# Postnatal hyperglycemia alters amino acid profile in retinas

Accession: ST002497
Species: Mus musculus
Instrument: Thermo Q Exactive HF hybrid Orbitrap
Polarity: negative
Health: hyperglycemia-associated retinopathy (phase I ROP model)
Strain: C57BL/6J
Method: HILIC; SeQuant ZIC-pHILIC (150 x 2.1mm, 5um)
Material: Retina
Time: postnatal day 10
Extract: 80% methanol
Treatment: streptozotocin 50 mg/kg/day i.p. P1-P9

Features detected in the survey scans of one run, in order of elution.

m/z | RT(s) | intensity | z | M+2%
293.1755 | 163 | 6.9e6 | 1 | 1
199.1695 | 163 | 1.6e6 | 1 | -
145.0508 | 163 | 9.1e5 | - | -
299.2012 | 163 | 7.5e5 | 1 | -
236.1048 | 163 | 3.9e5 | 1 | -
221.1540 | 163 | 3.7e5 | 1 | -
265.1078 | 163 | 2.5e5 | 1 | -
309.1704 | 163 | 2.3e5 | 1 | -
385.1655 | 165 | 2.8e5 | 1 | -
197.1538 | 165 | 1.9e5 | - | -
185.1538 | 165 | 1.9e5 | 1 | -
171.1380 | 168 | 1.2e6 | 1 | -
524.2784 | 171 | 3.7e5 | 1 | -
329.1901 | 171 | 2.6e5 | 1 | -
480.3095 | 171 | 2.3e5 | 1 | -
157.1223 | 173 | 2.7e6 | 1 | -
227.1217 | 173 | 1.1e6 | 1 | 4
173.0241 | 174 | 5.7e5 | 1 | -
165.0398 | 174 | 4.3e5 | - | -
185.1109 | 174 | 4.2e5 | 1 | -
94.9958 | 176 | 2.0e5 | - | -
228.0693 | 179 | 2.8e6 | 1 | 4
143.1066 | 179 | 6.6e5 | 1 | -
157.0509 | 179 | 3.8e5 | - | -
189.0772 | 179 | 2.1e5 | - | -
182.0085 | 180 | 4.5e5 | 1 | -
211.1444 | 180 | 2.5e5 | 1 | -
242.1756 | 185 | 2.5e5 | 1 | -
212.0743 | 187 | 2.2e5 | 1 | -
129.0909 | 188 | 3.7e5 | 1 | -
164.9770 | 190 | 4.0e5 | - | -
159.1015 | 190 | 3.0e5 | - | -
199.0755 | 191 | 1.4e6 | 1 | -
514.2843 | 191 | 4.2e5 | 1 | 3
207.0113 | 194 | 2.3e5 | - | -
254.0124 | 195 | 2.5e5 | - | -
113.0056 | 197 | 5.5e6 | 1 | -
115.0751 | 197 | 6.8e5 | - | -
219.9889 | 197 | 4.2e5 | - | -
236.0922 | 197 | 4.1e5 | - | -
174.0584 | 197 | 2.1e5 | - | -
157.0858 | 197 | 1.8e5 | - | -
129.0545 | 197 | 1.8e5 | - | -
112.9841 | 199 | 5.1e8 | 1 | -
174.9849 | 199 | 7.4e6 | - | -
226.9778 | 199 | 7.1e6 | 1 | -
69.0048 | 199 | 4.2e5 | - | -
206.0815 | 199 | 3.6e5 | - | -
146.0236 | 199 | 2.9e5 | - | -
237.1239 | 199 | 1.9e5 | - | -
68.9843 | 200 | 4.2e5 | - | -
68.9945 | 202 | 3.2e7 | 1 | -
113.0061 | 203 | 5.0e6 | - | -
112.9626 | 206 | 4.7e6 | - | -
113.0060 | 207 | 4.2e6 | - | -
137.0232 | 207 | 2.8e5 | - | -
175.9884 | 207 | 1.8e5 | - | -
112.9629 | 209 | 3.3e6 | - | -
202.0283 | 209 | 2.9e5 | - | -
68.9839 | 210 | 1.9e5 | - | -
113.0062 | 213 | 1.8e6 | - | -
150.0007 | 215 | 8.4e5 | 1 | -
121.0282 | 215 | 5.9e5 | - | -
165.0546 | 215 | 2.2e5 | - | -
112.9628 | 216 | 7.6e5 | - | -
148.9997 | 216 | 5.6e5 | - | -
165.9779 | 223 | 2.9e6 | 1 | 8
89.0232 | 228 | 1.2e6 | 1 | -
131.0701 | 230 | 2.3e5 | - | -
132.0555 | 234 | 7.6e5 | - | -
145.0508 | 234 | 6.8e5 | 1 | -
131.0351 | 234 | 4.7e5 | - | -
107.0431 | 234 | 4.2e5 | 1 | -
157.0509 | 234 | 2.4e5 | - | -
171.0666 | 234 | 2.3e5 | - | -
118.0399 | 234 | 2.1e5 | - | -
105.0446 | 234 | 2.0e5 | - | -
106.0398 | 244 | 7.8e6 | - | -
109.0395 | 244 | 8.9e5 | - | -
91.0289 | 244 | 5.1e5 | 1 | -
163.0614 | 244 | 4.4e5 | - | -
133.0508 | 244 | 3.9e5 | - | -
114.9351 | 244 | 2.9e5 | - | -
136.0504 | 244 | 2.9e5 | 1 | -
110.0348 | 244 | 2.8e5 | - | -
121.0507 | 244 | 2.8e5 | - | -
148.0505 | 244 | 2.7e5 | - | -
159.0665 | 244 | 2.2e5 | - | -
130.0399 | 244 | 2.1e5 | 1 | -
83.0239 | 245 | 7.4e5 | - | -
92.0242 | 245 | 3.7e5 | - | -
82.0399 | 245 | 3.3e5 | 1 | -
122.0348 | 245 | 2.3e5 | - | -
134.0460 | 248 | 5.2e5 | - | -
101.0596 | 249 | 3.3e5 | - | -
128.0164 | 249 | 1.8e5 | - | -
190.0534 | 256 | 5.9e5 | - | -
121.0284 | 261 | 3.3e5 | - | -
125.0344 | 265 | 1.5e6 | 1 | -
121.0395 | 268 | 3.8e6 | 1 | -
